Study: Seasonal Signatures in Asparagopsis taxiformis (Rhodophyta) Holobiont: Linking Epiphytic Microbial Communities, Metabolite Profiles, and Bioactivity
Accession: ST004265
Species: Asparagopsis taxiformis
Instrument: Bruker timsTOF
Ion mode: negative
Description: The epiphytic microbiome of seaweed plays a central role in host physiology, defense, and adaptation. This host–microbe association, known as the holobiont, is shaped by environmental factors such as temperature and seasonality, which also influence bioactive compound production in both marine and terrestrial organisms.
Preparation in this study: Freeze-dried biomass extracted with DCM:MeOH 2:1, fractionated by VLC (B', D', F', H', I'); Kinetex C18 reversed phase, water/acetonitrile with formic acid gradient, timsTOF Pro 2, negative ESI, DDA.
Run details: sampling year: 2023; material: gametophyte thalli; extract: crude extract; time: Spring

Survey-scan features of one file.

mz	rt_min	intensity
246.943	13.82	1.5e3
350.839	13.83	2.2e3
390.832	13.83	1.7e3
196.903	13.87	1.4e3
184.968	13.88	1.6e3
392.855	13.88	1.5e3
178.903	13.92	4.0e3
352.863	13.92	2.7e3
284.868	13.92	2.6e3
292.192	13.94	3.8e3
226.831	13.96	1.3e3
291.200	13.97	4.0e3
206.156	13.97	2.5e3
286.891	13.97	2.2e3
311.169	13.99	2.5e3
305.215	14.04	2.5e3
196.869	14.04	1.2e3
325.184	14.08	2.4e3
429.213	14.09	1.6e3
180.926	14.11	1.6e3
339.200	14.15	3.2e3
261.060	14.15	1.4e3
274.181	14.16	2.1e3
200.911	14.20	1.8e3
473.281	14.22	2.8e3
199.171	14.30	3.6e3
429.247	14.34	2.9e3
240.079	14.34	1.6e3
465.313	14.34	1.5e3
383.175	14.34	1.3e3
419.151	14.35	3.8e3
327.180	14.35	1.3e3
443.141	14.37	2.3e3
719.317	14.37	1.7e3
421.148	14.37	1.7e3
690.283	14.40	2.6e3
686.308	14.40	2.0e3
343.268	14.40	1.8e3
375.294	14.42	2.7e3
172.843	14.42	2.2e3
